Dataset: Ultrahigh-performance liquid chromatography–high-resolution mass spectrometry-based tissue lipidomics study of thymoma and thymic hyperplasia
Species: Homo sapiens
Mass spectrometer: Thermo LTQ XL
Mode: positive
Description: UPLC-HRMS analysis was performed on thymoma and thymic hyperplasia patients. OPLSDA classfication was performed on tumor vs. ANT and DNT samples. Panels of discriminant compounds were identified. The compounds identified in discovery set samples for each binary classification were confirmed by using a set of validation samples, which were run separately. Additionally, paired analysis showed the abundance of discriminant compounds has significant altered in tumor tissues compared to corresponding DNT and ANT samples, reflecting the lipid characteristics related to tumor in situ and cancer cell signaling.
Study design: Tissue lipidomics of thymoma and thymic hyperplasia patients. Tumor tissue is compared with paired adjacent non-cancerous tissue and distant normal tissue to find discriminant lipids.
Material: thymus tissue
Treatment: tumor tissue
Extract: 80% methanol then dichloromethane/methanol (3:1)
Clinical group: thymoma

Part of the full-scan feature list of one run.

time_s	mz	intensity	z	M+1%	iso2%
62	350.326	3.0e4	-	-	-
62	617.596	2.4e4	1	36	-
62	318.301	1.7e4	-	-	-
62	263.237	1.7e4	-	-	-
62	574.385	1.5e4	1	39	-
62	585.269	1.4e4	-	-	-
62	382.331	1.4e4	-	-	-
62	384.339	1.3e4	-	-	-
63	377.211	4.9e4	1	14	-
63	190.126	4.0e4	-	-	-
63	460.280	1.5e4	-	-	-
63	875.585	1.4e4	-	-	-
63	370.368	1.1e4	-	-	-
64	298.347	3.9e4	-	-	-
64	382.441	2.3e4	-	-	-
64	440.373	1.6e4	-	-	-
64	107.095	1.3e4	-	-	-
64	600.401	1.2e4	-	-	-
65	237.092	8.0e4	-	-	-
65	468.308	4.4e4	-	-	-
65	342.300	3.1e4	-	-	-
65	440.312	2.4e4	-	-	-
65	113.107	2.0e4	-	-	-
65	399.394	1.6e4	-	-	-
65	540.446	1.2e4	-	-	-
65	177.034	6.6e4	-	-	-
65	535.518	5.2e4	-	-	-
65	167.013	4.8e4	-	-	-
65	284.331	3.2e4	-	-	-
65	270.280	2.6e4	1	15	-
65	452.393	1.2e4	-	-	-
65	854.573	1.0e4	-	-	-
66	511.520	3.9e4	1	35	-
66	490.329	1.7e4	1	34	-
66	428.342	1.6e4	-	-	-
66	428.409	1.4e4	-	-	-
67	561.535	9.6e4	1	26	-
67	428.390	3.8e4	-	-	-
67	326.306	3.0e4	-	-	-
67	961.661	2.4e4	1	66	-
67	524.325	2.3e4	-	-	-
67	987.675	1.7e4	-	-	-
67	1124.696	1.2e4	-	-	-
68	330.246	6.1e4	1	9	-
68	452.313	3.5e4	1	26	-
68	498.414	1.8e4	-	-	-
68	1019.701	1.2e4	-	-	-
69	472.399	9.7e4	1	22	-
69	546.352	8.3e4	1	18	-
69	562.326	5.4e4	1	23	-
69	525.362	4.6e4	-	-	-
69	282.270	2.4e4	-	-	-
69	116.417	2.0e4	-	-	-
69	273.291	1.8e4	-	-	-
69	282.294	1.3e4	-	-	-
69	398.435	1.3e4	-	-	-
69	543.343	1.3e4	-	-	-
70	258.280	7.1e4	1	13	-
70	619.612	5.1e4	1	40	-
70	563.573	3.6e4	1	36	-
70	282.287	3.3e4	-	-	-
70	131.094	1.8e4	-	-	-
70	1073.750	1.6e4	-	-	-
70	282.297	1.3e4	-	-	-
70	563.601	1.2e4	-	-	-
70	907.709	1.1e4	-	-	-
71	105.042	8.6e4	-	-	-
71	282.285	3.5e4	-	-	-
71	366.300	2.6e4	-	-	-
71	358.277	2.0e4	-	-	-
71	283.277	1.1e4	-	-	-
72	228.196	4.3e4	-	-	-
72	327.337	3.6e4	1	21	-
72	564.541	1.9e4	-	-	-
72	524.332	1.8e4	-	-	-
72	464.305	1.8e4	-	-	-
72	429.337	1.4e4	-	-	-
72	623.529	1.2e4	1	40	-
72	524.445	1.1e4	-	-	-
72	1082.652	1.0e4	-	-	-
73	260.238	9.2e4	1	12	-
73	442.388	3.3e4	1	27	-
73	200.130	2.2e4	-	-	-
73	520.279	1.6e4	-	-	-
73	483.345	1.1e4	-	-	-
73	472.357	1.0e4	-	-	-
74	412.378	1.6e4	-	-	-
74	563.524	1.4e4	-	-	-
74	1031.702	1.2e4	-	-	-
74	563.593	1.1e4	-	-	-
74	576.401	1.1e4	-	-	-
74	563.514	1.1e4	-	-	-
75	688.368	3.0e4	1	63	-
75	366.231	2.8e4	-	-	-
75	532.435	2.1e4	1	43	-
75	107.073	1.8e4	-	-	-
75	282.291	1.8e4	-	-	-
75	647.502	1.8e4	-	-	-
75	408.308	1.5e4	-	-	-
75	989.653	1.5e4	1	47	-
75	458.305	1.5e4	-	-	-
75	444.362	1.4e4	-	-	-
75	282.266	1.2e4	-	-	-
75	120.582	1.2e4	-	-	-
75	966.006	1.2e4	-	-	-
75	362.305	1.2e4	-	-	-
75	665.576	1.1e4	-	-	-
75	565.402	1.1e4	-	-	-
75	482.339	5.1e4	1	26	-
75	727.600	4.6e4	1	42	-
75	282.273	3.6e4	-	-	-
75	504.305	3.4e4	1	29	-
75	244.191	2.7e4	-	-	-
75	190.105	1.2e4	-	-	-
75	753.617	1.2e4	-	-	-
76	482.310	5.4e4	1	26	-
76	482.344	4.2e4	-	-	-
76	296.295	3.2e4	1	19	-
76	130.086	1.1e4	-	-	-
76	384.335	1.1e4	-	-	-
77	546.436	5.1e4	1	22	-
77	482.351	1.9e4	-	-	-
77	200.127	1.7e4	-	-	-
77	589.565	1.2e4	-	-	-
77	835.584	1.1e4	2	121	-
78	508.375	6.0e4	-	-	-
78	308.295	1.3e4	-	-	-
79	538.385	1.3e4	-	-	-
80	947.644	1.7e4	1	67	-
81	408.383	4.7e4	1	22	-
81	467.118	3.4e4	3	96	-
81	330.283	2.7e4	1	13	-
81	769.545	1.9e4	2	74	-
81	469.114	1.7e4	-	-	-
81	198.266	1.4e4	-	-	-
81	514.171	1.4e4	-	-	-
81	474.312	1.1e4	-	-	-
82	512.176	2.5e4	-	-	-
82	344.076	1.9e4	-	-	-
82	791.558	1.7e4	1	38	-
82	356.279	1.6e4	-	-	-
82	466.111	1.4e4	-	-	-
82	334.310	1.2e4	-	-	-
83	747.533	2.2e4	2	84	-
83	426.466	1.6e4	1	22	-
84	725.519	2.2e4	2	69	-
87	703.507	2.9e4	2	71	-
87	468.344	1.2e4	-	-	-
88	116.143	2.6e4	-	-	-
88	681.494	2.5e4	2	68	-
89	659.480	2.6e4	2	96	-
89	716.399	2.2e4	1	44	-
89	744.431	1.6e4	1	44	-
89	436.341	1.2e4	1	28	-
90	125.107	2.0e4	-	-	-
90	115.123	2.0e4	-	-	-
90	368.425	1.3e4	-	-	-
91	508.436	6.7e4	1	20	-
91	637.467	2.3e4	2	69	-
91	151.035	1.8e4	-	-	-
91	324.326	1.5e4	-	-	-
94	615.454	1.7e4	2	57	-
94	328.321	1.6e4	-	-	-
94	621.629	1.5e4	1	38	-
95	565.567	1.0e5	1	26	-
95	358.278	8.8e4	1	11	-
96	447.325	1.5e4	1	22	-
96	593.441	1.4e4	2	49	-
97	105.042	2.0e4	-	-	-
97	386.308	1.1e4	-	-	-
98	591.583	1.1e5	-	-	-
98	422.303	8.0e4	1	14	3
98	301.322	4.1e4	1	10	-
98	348.266	1.9e4	-	-	-
98	306.277	1.9e4	1	17	-
98	615.579	1.0e4	1	48	-
99	332.293	8.9e4	1	13	-
99	552.401	2.6e4	1	26	-
99	578.417	2.2e4	1	30	-
99	641.595	1.5e4	1	51	-
100	647.644	2.3e4	-	-	-
100	286.311	1.5e4	-	-	-
100	394.262	1.1e4	1	25	-
102	413.266	2.0e4	1	20	-
103	592.585	3.0e4	-	-	-
104	456.441	1.1e5	1	13	-
104	288.269	4.2e4	1	11	-
104	436.342	2.7e4	1	25	-
105	510.355	8.5e4	-	-	-
105	536.371	6.9e4	1	16	-
105	336.326	5.5e4	1	13	-
105	645.628	1.8e4	1	34	-
107	336.312	2.7e4	1	14	-
109	326.342	5.2e4	1	11	-
109	490.425	1.7e4	1	35	-
112	478.388	2.8e4	1	24	-
117	407.386	6.9e4	1	15	-
119	326.288	7.0e4	1	13	4
119	490.344	3.5e4	1	23	-
120	518.375	7.1e4	1	19	-
